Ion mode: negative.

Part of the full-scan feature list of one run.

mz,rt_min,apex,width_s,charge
554.719,0.79,6.3e2,3,-
1144.451,0.79,2.9e2,3,-
1302.373,0.79,7.0e1,2,-
128.958,0.80,2.8e3,4,-
470.760,0.80,7.7e2,3,-
728.600,0.80,5.7e2,2,-
644.640,0.80,5.5e2,2,-
388.799,0.80,2.9e2,2,-
130.960,0.80,2.6e2,3,-
129.965,0.80,9.3e1,3,-
257.068,0.81,2.9e2,3,-
706.657,0.81,1.2e2,3,-
173.104,0.82,7.2e2,3,-
131.082,0.82,2.3e2,4,-
131.046,0.83,7.3e2,2,-
104.035,0.83,5.8e2,2,-
132.031,0.84,9.2e2,2,-
108.904,0.84,5.6e2,2,-
127.051,0.84,3.0e2,2,-
333.061,0.84,2.2e2,3,-
128.037,0.84,1.2e2,3,-
245.043,0.85,3.4e2,5,-
162.939,0.85,2.1e3,2,-
197.918,0.85,2.7e2,7,-
573.702,0.85,1.6e2,2,-
674.659,0.85,1.5e2,2,-
437.773,0.85,1.2e2,3,-
469.779,0.85,1.1e2,3,-
434.800,0.85,1.1e2,3,-
535.753,0.85,9.8e1,2,-
259.021,0.86,1.1e2,9,-
738.929,0.87,7.8e1,4,-
107.995,0.87,7.1e1,5,-
165.041,0.88,8.7e1,5,-
603.000,0.89,1.6e2,5,-
353.090,0.89,1.2e2,4,-
299.031,0.91,1.2e2,3,-
513.116,0.91,1.2e2,2,-
261.072,0.91,2.1e2,5,-
565.043,0.92,5.9e2,15,1
